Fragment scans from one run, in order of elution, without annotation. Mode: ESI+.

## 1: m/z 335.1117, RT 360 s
333.2342   0.877 / 333.2012   1.000 / 320.2355   0.699 / 256.2993   0.657 / 251.1224   0.685 / 221.8817   0.713 / 207.0884   0.685 / 177.0488   0.630 / 176.9429   0.699 / 75.0811   0.740

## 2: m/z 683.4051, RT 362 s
635.7567   0.817 / 615.7629   0.833 / 566.9249   0.750 / 523.5142   0.750 / 298.1972   1.000 / 248.0911   0.850 / 245.1064   0.767 / 177.1096   0.850 / 177.0884   0.817 / 155.0681   0.850

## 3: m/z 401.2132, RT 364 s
399.3124   0.336 / 344.7310   0.370 / 301.1338   1.000 / 298.8574   0.342 / 284.2624   0.342 / 209.1527   0.349 / 165.0942   0.315 / 150.0680   0.411 / 106.9806   0.329 / 95.0535   0.349

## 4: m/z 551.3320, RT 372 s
465.2427   1.000 / 425.2211   0.594 / 311.2096   0.491 / 301.1427   0.538 / 299.1673   0.472 / 203.1746   0.462 / 172.0998   0.443 / 171.0638   0.443 / 149.0993   0.519 / 61.9652   0.453

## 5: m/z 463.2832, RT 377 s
441.1730   0.936 / 420.1881   0.887 / 339.1761   0.742 / 333.2983   0.758 / 280.1702   0.726 / 236.1047   0.758 / 231.0947   1.000 / 157.0997   0.726 / 146.1082   0.806 / 133.0866   0.920

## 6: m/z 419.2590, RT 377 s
417.2505   1.000 / 415.2581   0.773 / 405.2581   0.924 / 385.2145   0.894 / 300.9226   0.803 / 221.0968   0.773 / 220.9104   0.879 / 207.0995   0.743 / 148.0513   0.864 / 107.0877   0.848

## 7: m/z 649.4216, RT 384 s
631.1135   1.000 / 568.7605   0.732 / 505.8425   0.851 / 495.0457   0.746 / 447.7057   0.881 / 288.9426   0.866 / 258.2530   0.746 / 222.1130   0.821 / 220.0888   0.717 / 139.1070   0.761

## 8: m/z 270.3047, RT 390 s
241.9941   0.301 / 226.0126   0.308 / 220.9398   0.333 / 219.0387   0.340 / 210.2334   0.308 / 180.0431   0.308 / 177.0195   0.269 / 137.0999   0.282 / 100.0483   0.308 / 99.0452   1.000

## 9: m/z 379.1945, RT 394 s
336.1821   0.500 / 330.0396   0.521 / 301.1379   0.593 / 289.1083   0.531 / 285.2194   0.510 / 279.1909   1.000 / 276.8817   0.604 / 241.1435   0.521 / 159.1235   0.521 / 125.0617   0.500

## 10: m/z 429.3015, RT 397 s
427.2464   1.000 / 391.1143   0.397 / 375.1082   0.355 / 350.9109   0.390 / 339.2008   0.348 / 324.2365   0.425 / 287.1655   0.340 / 226.9509   0.482 / 156.1033   0.397 / 91.0412   0.411

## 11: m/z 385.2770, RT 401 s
383.2120   1.000 / 382.2466   0.500 / 331.9191   0.509 / 314.8872   0.455 / 300.9187   0.455 / 293.9100   0.446 / 271.1429   0.455 / 159.0792   0.436 / 155.0559   0.582 / 113.0423   0.455

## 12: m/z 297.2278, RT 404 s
263.2407   1.000 / 251.2044   0.649 / 249.1878   0.701 / 240.2450   0.766 / 236.0832   0.727 / 203.0044   0.688 / 197.0595   0.740 / 179.0896   0.663 / 125.0738   0.831 / 124.9870   0.675

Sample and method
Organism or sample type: Cyanobacteria
Acquired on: maXis
Study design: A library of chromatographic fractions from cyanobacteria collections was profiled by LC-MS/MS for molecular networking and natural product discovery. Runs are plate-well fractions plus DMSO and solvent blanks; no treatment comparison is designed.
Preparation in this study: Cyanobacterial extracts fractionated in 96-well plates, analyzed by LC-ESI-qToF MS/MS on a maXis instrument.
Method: LC-ESI-qToF MS/MS, maXis
Data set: Cyanobacteria
MassIVE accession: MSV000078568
